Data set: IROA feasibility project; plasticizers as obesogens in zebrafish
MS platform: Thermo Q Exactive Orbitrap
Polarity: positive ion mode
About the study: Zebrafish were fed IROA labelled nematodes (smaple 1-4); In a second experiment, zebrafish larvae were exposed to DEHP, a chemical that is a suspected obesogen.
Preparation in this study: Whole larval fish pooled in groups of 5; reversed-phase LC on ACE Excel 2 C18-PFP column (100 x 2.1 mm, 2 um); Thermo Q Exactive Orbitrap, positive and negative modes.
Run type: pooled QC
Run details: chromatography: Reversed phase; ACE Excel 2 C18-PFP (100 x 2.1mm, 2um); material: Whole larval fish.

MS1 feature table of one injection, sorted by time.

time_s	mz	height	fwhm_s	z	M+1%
533	231.123	1.4e5	2	1	13
533	139.075	6.8e5	3	1	9
533	253.104	2.5e5	4	1	13
533	268.189	1.5e5	2	1	15
533	256.015	1.2e6	2	1	9
534	245.137	1.7e5	2	1	12
534	260.008	1.4e5	2	-	-
534	238.106	2.7e5	2	1	16
535	283.007	5.3e5	2	1	12
535	179.063	1.3e5	3	-	-
535	201.112	2.3e5	5	1	13
536	341.158	1.6e5	3	1	19
536	313.154	1.4e5	2	1	21
536	239.088	7.4e5	2	1	12
536	271.115	5.4e5	3	1	13
536	217.107	4.6e5	3	1	12
536	104.030	3.8e5	25	-	-
536	234.133	1.4e5	3	-	-
536	82.022	2.1e5	30	-	-
537	155.106	6.1e5	3	1	11
537	89.507	2.0e5	3	-	-
537	137.096	2.2e5	3	1	12
537	196.060	7.3e5	2	1	9
537	121.028	2.5e5	2	1	7
537	158.534	1.5e5	2	2	15
538	264.196	1.9e5	2	1	20
538	190.084	5.5e5	2	1	10
538	167.107	4.1e5	3	1	10
538	452.738	3.1e5	3	2	64
538	89.507	2.0e5	2	-	-
538	309.226	1.5e5	4	1	21
538	150.091	1.5e5	2	1	14
538	185.128	3.8e5	2	1	9
538	168.102	2.5e5	2	-	-
539	256.110	1.3e6	2	1	14
539	102.535	1.3e6	47	-	-
539	129.127	7.7e5	2	1	9
539	111.117	2.1e5	2	1	10
539	238.099	2.0e5	2	1	17
539	153.054	2.6e5	7	1	11
539	285.130	1.8e5	3	-	-
539	70.013	9.9e5	28	-	-
540	304.211	4.8e5	2	1	19
540	229.143	2.6e5	3	1	10
540	122.547	5.1e5	27	-	-
540	89.507	1.9e5	2	-	-
540	125.060	1.6e5	3	-	-
541	181.086	2.1e5	2	1	11
541	199.096	1.7e5	3	1	13
542	123.080	1.1e6	2	1	6
542	230.138	9.7e5	2	1	12
542	260.185	8.9e5	2	1	14
542	291.179	6.6e5	2	1	15
542	255.158	2.9e5	2	1	12
542	165.067	2.6e5	2	2	16
542	213.112	1.4e6	2	1	12
542	173.117	8.5e5	2	1	12
542	258.169	6.9e5	2	1	14
542	174.072	6.0e5	2	2	15
542	141.091	5.9e5	2	1	10
542	244.154	3.2e5	2	1	12
542	195.101	1.9e5	5	1	13
542	207.158	3.0e5	2	1	10
542	89.507	2.0e5	8	-	-
542	154.052	1.3e5	4	2	20
542	148.070	3.1e5	2	-	-
542	139.075	2.1e5	2	-	-
542	159.578	1.5e5	2	-	-
543	329.157	4.1e5	3	1	16
543	143.106	1.6e5	3	-	-
544	155.106	1.1e6	4	1	11
544	137.096	7.2e5	2	1	10
544	109.101	1.5e5	3	-	-
544	147.062	1.5e5	4	-	-
544	119.086	1.4e5	3	1	13
544	304.210	1.6e5	2	1	18
545	239.088	1.8e5	3	1	11
545	265.104	4.9e5	2	1	13
545	243.122	2.1e5	2	1	13
546	319.128	1.9e5	4	1	19
546	139.111	1.2e6	2	1	10
546	148.070	2.1e5	2	-	-
546	271.166	1.9e5	3	1	14
546	159.578	1.4e5	2	2	15
547	156.559	6.9e5	2	2	14
547	177.073	4.6e5	2	2	17
547	165.565	4.0e5	2	2	15
547	157.086	2.7e5	4	1	11
547	250.164	1.9e5	2	1	13
547	152.071	1.7e5	2	-	-
547	231.123	1.3e5	3	1	16
548	155.106	7.9e5	2	1	11
548	173.117	7.4e5	2	1	11
548	153.091	2.8e5	2	1	9
548	232.154	2.7e5	2	1	14
548	137.096	9.1e5	2	1	10
548	149.552	7.5e5	2	-	-
548	246.169	6.1e5	2	1	8
548	119.086	5.7e5	2	1	9
548	273.169	3.1e5	2	1	11
548	165.091	2.4e5	2	-	-
548	140.546	2.2e5	2	-	-
548	109.101	1.5e5	3	-	-
548	185.023	1.4e5	47	-	-
549	112.018	2.9e5	94	-	-
549	202.122	2.3e5	3	1	18
549	138.092	2.2e5	2	1	10
549	191.107	2.2e5	2	1	15
549	138.554	2.1e5	2	-	-
549	175.096	1.9e5	2	-	-
549	148.052	1.6e5	2	-	-
549	329.157	4.0e5	3	1	15
549	110.096	1.6e5	2	-	-
550	94.045	6.1e5	94	-	-
550	102.532	2.0e5	27	-	-
550	89.507	1.8e5	1	-	-
550	265.104	1.6e5	2	-	-
550	213.033	3.0e5	2	1	8
550	387.198	1.4e5	3	1	20
551	277.094	3.7e5	1	1	19
551	237.102	4.5e5	2	1	19
551	83.049	2.1e5	1	-	-
551	243.123	1.7e5	2	-	-
551	88.023	4.6e5	2	-	-
551	145.051	2.1e5	2	-	-
552	197.117	1.1e6	2	1	11
552	271.095	4.3e5	3	1	16
552	148.571	3.7e5	2	-	-
552	312.111	3.5e5	2	1	15
552	83.049	2.8e5	1	-	-
552	154.057	2.7e5	2	2	14
552	164.546	2.6e5	2	2	20
552	226.038	1.7e5	2	-	-
552	87.081	1.5e5	2	-	-
552	79.018	9.0e5	12	-	-
552	278.196	7.7e5	2	1	18
552	509.233	5.9e5	2	1	24
552	503.216	5.1e5	2	1	26
552	264.179	4.1e5	2	1	13
552	105.091	3.6e5	2	1	6
552	327.076	1.8e5	2	-	-
552	179.106	1.5e5	3	1	14
552	229.143	1.5e5	3	-	-
552	179.069	1.5e5	2	-	-
552	167.561	1.4e5	2	-	-
552	157.576	1.3e5	2	-	-
552	111.541	3.3e5	3	-	-
552	89.507	1.9e5	2	-	-
552	242.138	8.4e5	3	1	13
552	247.108	3.3e5	2	1	18
552	258.143	1.5e5	2	-	-
552	227.128	1.5e5	5	-	-
553	155.106	5.5e5	3	1	12
553	202.144	5.3e5	2	1	11
553	459.190	3.4e5	1	1	22
553	127.112	1.7e5	3	-	-
553	465.207	5.7e5	1	1	23
553	213.111	4.8e5	2	1	17
553	230.138	4.7e5	2	1	17
553	277.103	4.0e5	1	1	13
553	225.112	2.4e5	5	1	18
553	127.039	1.9e5	2	-	-
553	166.568	1.8e5	6	-	-
553	221.059	1.8e5	5	-	-
553	235.093	1.0e6	2	1	13
553	231.122	7.4e5	2	1	13
553	70.012	4.5e5	1	-	-
553	157.056	3.0e5	4	-	-
553	156.062	1.7e5	4	-	-
553	253.104	3.2e5	2	-	-
554	247.093	4.8e5	3	1	15
554	164.567	2.5e5	3	-	-
554	302.137	1.4e6	3	2	33
554	430.127	5.2e5	2	-	-
554	111.080	3.2e5	3	1	11
554	625.249	2.9e5	2	1	38
554	175.133	2.6e5	2	-	-
554	152.570	1.4e5	2	-	-
554	443.162	4.0e5	3	-	-
554	399.185	3.4e5	2	1	42
554	79.054	3.3e5	1	-	-
554	81.070	3.2e5	2	-	-
554	101.096	1.7e5	2	-	-
554	249.050	1.5e5	2	-	-
554	293.135	1.4e5	3	-	-
554	83.085	1.4e6	2	1	6
554	93.070	2.8e5	2	-	-
554	117.070	2.6e5	2	1	8
554	118.065	1.9e5	3	-	-
554	170.868	1.4e5	2	-	-
554	431.136	3.7e5	2	1	24
554	210.082	2.4e5	3	-	-
554	198.147	2.0e5	2	-	-
554	80.948	1.9e5	3	-	-
554	437.150	1.4e5	2	-	-
555	416.167	5.1e5	3	-	-
555	284.058	3.3e5	3	-	-
555	217.090	2.0e5	3	-	-
555	255.058	1.6e5	2	-	-
555	423.185	1.3e5	2	-	-
